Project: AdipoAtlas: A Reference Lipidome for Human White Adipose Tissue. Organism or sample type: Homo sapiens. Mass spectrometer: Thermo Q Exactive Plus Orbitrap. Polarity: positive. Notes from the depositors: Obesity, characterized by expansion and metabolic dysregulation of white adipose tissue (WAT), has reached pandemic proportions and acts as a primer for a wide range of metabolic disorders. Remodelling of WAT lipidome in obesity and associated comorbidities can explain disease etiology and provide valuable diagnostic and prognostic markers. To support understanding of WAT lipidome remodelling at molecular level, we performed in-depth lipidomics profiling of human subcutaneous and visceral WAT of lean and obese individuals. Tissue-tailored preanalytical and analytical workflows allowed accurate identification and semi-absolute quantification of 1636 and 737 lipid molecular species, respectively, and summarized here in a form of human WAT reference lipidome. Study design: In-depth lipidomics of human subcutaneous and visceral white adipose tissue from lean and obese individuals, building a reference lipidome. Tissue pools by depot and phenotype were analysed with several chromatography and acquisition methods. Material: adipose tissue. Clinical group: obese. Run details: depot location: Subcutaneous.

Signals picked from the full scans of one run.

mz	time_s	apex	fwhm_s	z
893.699	1425	1.7e6	11	1
919.715	1425	7.2e5	12	1
948.801	1427	1.1e6	9	1
149.023	1427	2.2e6	3	-
232.120	1427	1.3e6	166	-
159.011	1428	3.1e6	3	-
177.055	1428	2.5e6	57	-
214.085	1428	2.1e6	10	-
214.095	1428	1.7e6	11	1
214.098	1429	7.4e5	4	1
226.951	1430	2.0e6	4	1
101.079	1430	5.6e5	33	-
922.785	1430	5.8e6	7	1
809.742	1430	2.2e6	8	-
114.092	1430	1.3e6	12	-
928.744	1430	8.5e5	7	-
159.011	1431	3.2e6	4	-
927.740	1432	1.3e6	7	-
839.709	1432	1.3e6	10	1
808.738	1433	4.2e6	8	-
810.745	1433	6.0e5	9	1
141.000	1433	5.5e6	3	-
226.951	1433	2.3e6	4	-
118.065	1433	1.8e6	12	-
114.092	1433	1.2e6	2	-
149.023	1434	2.2e6	7	-
813.694	1434	7.3e5	9	1
159.011	1435	3.2e6	4	-
886.785	1436	2.6e6	11	1
782.723	1436	1.1e6	8	1
955.772	1436	6.5e5	7	1
891.741	1436	6.3e5	8	1
950.817	1436	2.1e6	9	1
865.725	1436	2.0e6	7	1
118.065	1436	1.7e6	3	-
214.098	1436	5.7e5	12	-
214.084	1437	2.1e6	14	-
144.982	1437	2.0e6	6	-
214.085	1437	1.6e6	4	-
146.980	1437	9.6e5	12	-
160.023	1437	7.7e5	2	-
226.951	1438	2.5e6	5	-
929.756	1438	3.2e6	7	-
144.982	1438	1.9e6	6	-
931.763	1438	7.7e5	7	-
945.730	1438	7.3e5	6	1
223.096	1439	1.4e6	24	-
114.092	1439	1.2e6	5	-
930.760	1440	2.1e6	8	-
102.092	1440	2.1e6	6	-
102.754	1440	5.6e5	9	-
102.092	1443	2.3e6	2	-
214.084	1443	1.8e6	16	-
159.011	1444	3.4e6	6	-
118.065	1444	1.9e6	9	-
114.092	1444	1.2e6	16	-
214.095	1444	1.8e6	7	-
848.812	1444	5.9e5	3	-
100.087	1445	1.2e6	2	-
102.092	1446	4.7e6	6	1
905.756	1446	4.4e6	12	-
100.087	1446	2.7e6	2	-
121.123	1446	2.0e6	151	-
100.199	1446	1.6e6	2	-
869.699	1446	1.5e6	7	1
549.487	1446	1.4e6	9	1
852.782	1446	1.3e6	8	1
907.762	1446	9.1e5	17	-
874.829	1446	6.5e5	4	-
159.011	1447	3.1e6	8	-
118.065	1448	1.7e6	11	-
575.503	1448	1.1e6	10	1
843.682	1448	7.5e5	7	-
825.763	1448	2.5e6	9	1
874.828	1448	8.1e5	2	1
100.087	1449	1.2e6	2	3
903.810	1449	3.3e6	10	-
921.731	1449	5.9e5	12	-
828.713	1450	1.9e6	11	-
160.023	1450	9.2e5	28	-
214.095	1451	1.7e6	10	-
904.813	1451	6.8e5	8	-
827.709	1451	3.5e6	11	-
906.759	1451	3.0e6	9	-
100.199	1451	2.1e6	9	-
523.472	1451	9.2e5	11	1
601.519	1451	7.5e5	8	1
100.198	1451	7.4e5	9	-
829.715	1451	6.8e5	9	-
857.759	1451	5.6e5	6	1
947.727	1452	6.7e5	10	1
218.694	1452	5.8e5	9	2
577.519	1453	8.4e5	10	-
895.714	1455	1.9e6	16	1
801.694	1455	5.8e5	10	1
846.754	1455	5.7e5	4	-
882.750	1455	5.6e5	11	-
215.089	1455	2.1e6	205	-
149.023	1456	1.9e6	3	-
144.982	1457	1.9e6	9	-
214.095	1457	1.7e6	9	-
159.011	1457	3.2e6	6	-
214.084	1457	1.6e6	13	-
118.065	1458	1.6e6	3	-
102.092	1459	3.1e6	11	-
144.982	1460	2.1e6	7	-
146.980	1460	9.5e5	21	-
232.120	1461	1.0e6	25	-
189.097	1461	6.9e5	240	-
146.980	1462	1.1e6	4	-
149.023	1463	2.1e6	6	-
872.770	1463	6.4e5	3	1
888.801	1464	5.4e6	14	1
121.123	1464	2.2e6	78	-
952.832	1464	2.1e6	8	1
118.065	1464	1.7e6	6	-
928.823	1464	1.5e6	19	-
114.092	1464	1.2e6	6	-
149.023	1464	2.2e6	2	-
214.095	1464	1.6e6	7	-
867.741	1465	3.2e6	10	1
864.792	1465	2.7e6	8	1
893.756	1465	1.3e6	13	1
914.817	1465	7.6e5	11	1
957.787	1465	5.5e5	11	-
149.023	1466	2.2e6	5	-
226.951	1466	2.6e6	11	1
214.085	1466	1.9e6	9	-
101.079	1467	7.0e5	9	-
927.820	1467	4.4e6	20	-
158.964	1467	7.5e5	21	-
931.772	1468	1.9e6	9	1
841.725	1468	1.8e6	10	1
214.084	1469	2.1e6	7	-
144.982	1469	2.3e6	23	-
160.023	1469	8.9e5	13	-
149.023	1470	2.1e6	5	-
114.092	1471	1.4e6	7	-
810.754	1471	1.3e6	16	1
226.951	1471	2.7e6	5	-
146.980	1471	1.1e6	7	-
214.084	1472	2.4e6	19	-
236.071	1472	1.5e6	20	-
216.923	1472	6.1e5	15	-
159.011	1473	3.2e6	6	-
102.092	1474	2.8e6	3	-
141.000	1474	5.8e6	5	-
223.096	1474	1.1e6	20	-
215.096	1474	7.0e5	2	-
214.095	1475	1.7e6	10	-
125.986	1475	6.2e5	50	-
100.311	1475	5.7e5	3	-
102.092	1476	2.7e6	5	-
923.746	1476	1.5e6	6	1
911.785	1478	6.9e5	9	-
141.000	1478	5.4e6	6	-
214.095	1480	1.6e6	11	-
876.845	1480	1.0e6	4	1
100.312	1481	4.2e6	10	3
100.423	1481	2.6e6	7	3
897.730	1481	2.0e6	15	-
100.311	1481	1.7e6	6	3
100.422	1481	1.0e6	7	3
100.535	1481	8.2e5	8	-
603.534	1482	1.4e6	11	1
928.832	1482	4.6e6	11	1
577.519	1483	2.6e6	12	1
100.423	1483	2.3e6	4	-
898.733	1483	1.4e6	16	1
949.743	1483	7.9e5	14	1
219.198	1483	6.9e5	10	2
159.030	1483	1.1e6	4	-
160.023	1484	9.6e5	13	-
876.858	1484	6.5e5	8	1
100.422	1484	5.7e5	6	-
876.845	1485	1.2e6	5	1
214.095	1485	1.6e6	8	-
159.011	1486	2.9e6	4	-
214.084	1487	1.6e6	5	-
100.312	1488	2.0e6	5	-
118.065	1488	1.8e6	14	-
551.503	1488	1.2e6	10	-
100.311	1488	8.2e5	4	3
876.845	1489	7.3e5	4	-
855.740	1491	5.9e6	9	1
827.779	1491	2.3e6	9	1
871.714	1491	1.1e6	9	1
149.023	1492	2.1e6	15	-
214.084	1492	1.8e6	15	-
146.980	1492	1.0e6	21	-
125.986	1492	6.0e5	16	-
141.000	1493	5.6e6	3	-
226.951	1493	2.0e6	5	-
223.096	1494	1.1e6	4	-
158.964	1494	5.7e5	5	-
144.982	1494	2.2e6	6	-
159.030	1494	1.1e6	2	-
159.011	1496	3.1e6	6	-
829.725	1496	1.4e6	10	1
916.832	1497	8.5e5	11	1
118.065	1498	1.7e6	7	-
114.092	1498	1.2e6	3	-
226.951	1498	2.8e6	6	-
144.982	1498	2.2e6	3	-
214.095	1498	2.1e6	8	1
223.096	1498	1.2e6	7	-
159.011	1499	3.2e6	3	-
146.980	1501	1.3e6	10	-
102.092	1502	3.0e6	9	-
149.023	1502	2.6e6	17	-
891.820	1503	2.9e6	13	1
896.775	1503	1.3e6	8	-
114.092	1503	1.3e6	3	-
144.982	1504	2.4e6	7	-
223.096	1504	1.3e6	2	-
159.030	1505	1.3e6	11	-
890.816	1506	4.8e6	13	-
864.801	1506	3.1e6	19	1
895.772	1506	1.8e6	10	-
146.980	1506	1.0e6	4	-
869.756	1506	1.0e6	12	1
159.011	1506	3.2e6	8	-
226.951	1507	3.2e6	5	-
199.189	1507	1.8e6	150	-
223.096	1507	1.2e6	3	-
114.092	1507	1.3e6	6	-
102.092	1508	3.0e6	5	-
144.982	1509	2.3e6	5	-
214.096	1509	1.3e6	5	-
146.980	1509	1.1e6	4	-
226.951	1510	3.3e6	11	-
118.065	1510	1.7e6	13	-
876.801	1511	4.0e6	2	1
874.785	1511	2.0e6	3	-
848.770	1511	1.4e6	3	-
907.772	1511	5.6e5	2	-
144.982	1511	2.4e6	8	-
114.092	1511	1.3e6	6	-
217.089	1512	1.6e6	108	-
158.964	1512	8.5e5	33	-
141.000	1512	5.9e6	3	1
177.055	1512	2.6e6	45	-
102.092	1513	3.9e6	4	-
159.011	1513	3.3e6	4	-
223.096	1514	1.4e6	21	-
146.980	1514	1.1e6	5	-
170.066	1514	6.9e5	49	-
141.000	1515	5.8e6	5	-
160.023	1515	9.2e5	4	1
102.092	1516	2.7e6	5	-
118.065	1516	1.6e6	4	-
114.092	1517	1.4e6	5	-
935.803	1518	2.0e6	10	1
930.848	1518	4.5e6	11	1
125.986	1519	7.1e5	36	-
160.023	1519	9.0e5	10	-
158.154	1519	7.0e5	35	-
159.030	1520	1.3e6	12	-
146.980	1521	1.1e6	9	-
114.092	1522	1.4e6	10	-
159.011	1523	3.4e6	6	-
177.055	1523	2.6e6	6	-
102.092	1523	2.5e6	7	-
100.536	1524	1.4e6	5	-
926.765	1524	9.8e5	12	1
100.647	1524	9.1e5	6	-
100.535	1524	5.6e5	5	-
149.023	1524	2.6e6	14	-
141.000	1525	5.7e6	10	-
144.982	1525	2.5e6	11	-
102.092	1526	3.1e6	13	-
925.761	1526	1.4e6	12	-
100.536	1526	1.4e6	4	-
101.079	1526	5.5e5	6	-
881.826	1531	1.1e6	11	1
177.055	1531	2.4e6	3	-
118.065	1531	1.8e6	15	-
146.980	1532	1.2e6	8	1
158.964	1532	8.2e5	10	-
883.772	1533	6.0e6	12	1
899.746	1533	1.3e6	11	1
159.011	1533	3.3e6	11	-
114.092	1533	1.3e6	4	-
226.951	1534	2.7e6	7	-
177.055	1534	2.5e6	6	-
149.023	1534	2.3e6	5	-
223.096	1535	1.2e6	3	-
876.801	1535	8.5e5	2	1
170.066	1535	6.8e5	18	1
852.801	1536	3.4e6	11	1
159.011	1536	3.2e6	3	1
218.084	1536	8.4e5	175	-
226.951	1536	2.8e6	2	-
114.092	1536	1.3e6	3	-
214.084	1537	2.1e6	15	-
857.756	1537	1.3e6	11	-
159.011	1538	3.3e6	8	1
146.980	1538	1.1e6	4	-
226.951	1538	3.1e6	3	-
144.982	1538	2.5e6	7	-
114.092	1538	1.4e6	4	-
160.023	1538	9.9e5	5	-
216.096	1539	1.6e6	552	1
215.087	1539	1.2e6	205	-
102.092	1540	2.8e6	5	-
118.065	1540	1.8e6	4	-
858.760	1540	7.8e5	10	1
223.096	1541	1.3e6	6	-
149.023	1542	2.6e6	3	-
121.123	1543	1.8e6	19	-
114.092	1543	1.2e6	5	-
149.023	1544	2.4e6	3	-
223.096	1545	1.3e6	6	-
189.097	1545	8.8e5	102	-
149.023	1546	2.6e6	4	-
214.085	1546	2.0e6	17	-
177.055	1547	2.8e6	22	-
144.982	1548	2.6e6	4	-
118.065	1548	1.7e6	10	-
146.980	1548	1.2e6	14	-
114.092	1548	1.4e6	10	-
102.092	1549	2.5e6	7	-
876.801	1549	1.5e6	2	1
159.030	1549	1.3e6	16	-
159.011	1549	3.3e6	8	-
149.023	1549	2.3e6	7	-
160.023	1549	9.4e5	16	1
158.964	1551	9.6e5	37	-
196.170	1551	6.1e5	317	-
141.000	1553	5.6e6	5	-
223.096	1553	1.3e6	13	-
214.095	1554	1.9e6	16	-
159.011	1555	3.2e6	6	-
102.092	1555	2.3e6	7	-
141.000	1557	5.9e6	6	-
146.980	1557	1.1e6	3	-
118.065	1558	1.7e6	4	-
114.092	1558	1.3e6	3	-
214.085	1559	2.0e6	15	-
146.980	1559	1.2e6	6	-
149.023	1560	2.3e6	3	-
226.951	1560	3.4e6	22	-
159.011	1560	3.3e6	5	-
199.189	1561	1.7e6	7	-
144.982	1561	2.6e6	4	-
114.092	1561	1.3e6	4	-
149.023	1562	2.4e6	2	-
149.023	1564	2.4e6	4	-
118.065	1564	1.7e6	6	-
114.092	1564	1.3e6	5	-
159.011	1565	3.3e6	4	-
146.980	1565	1.3e6	4	-
170.066	1565	7.9e5	77	-
876.801	1565	6.0e5	3	-
144.982	1566	2.7e6	4	-
160.023	1566	1.0e6	13	-
226.951	1566	3.7e6	6	-
223.096	1566	1.3e6	5	-
118.065	1567	1.7e6	5	-
144.982	1567	2.8e6	8	-
159.011	1568	3.2e6	2	-
102.092	1569	2.7e6	11	-
214.095	1569	1.7e6	7	1
214.084	1570	2.1e6	8	-
114.092	1570	1.4e6	8	-
159.011	1571	3.3e6	6	-
223.096	1571	1.2e6	4	-
932.863	1571	1.2e6	11	-
146.980	1572	1.2e6	3	-
200.074	1572	6.9e5	467	-
937.819	1572	6.5e5	13	1
118.065	1572	1.9e6	7	-
102.092	1573	2.6e6	4	-
933.867	1573	8.3e5	11	1
158.154	1573	7.5e5	69	-
102.092	1576	2.7e6	3	-
177.055	1576	2.8e6	20	-
149.023	1576	2.3e6	3	-
214.085	1576	2.2e6	16	-
118.065	1576	1.7e6	3	-
158.964	1577	8.2e5	3	-
114.092	1578	1.3e6	4	-
159.011	1578	3.1e6	5	-
149.023	1578	2.4e6	3	-
146.980	1578	1.3e6	7	-
223.096	1579	1.4e6	9	-
118.065	1580	1.7e6	5	-
907.851	1581	1.3e6	12	1
911.803	1581	1.1e6	14	1
284.295	1581	5.6e5	156	-
146.980	1581	1.4e6	3	1
114.092	1582	1.5e6	10	-
149.023	1583	2.6e6	4	-
324.207	1583	7.1e5	1034	-
177.055	1583	2.9e6	7	-
102.092	1583	2.6e6	9	-
906.848	1583	1.9e6	15	-
223.096	1583	1.4e6	5	-
215.089	1585	2.1e6	50	-
144.982	1586	2.9e6	13	-
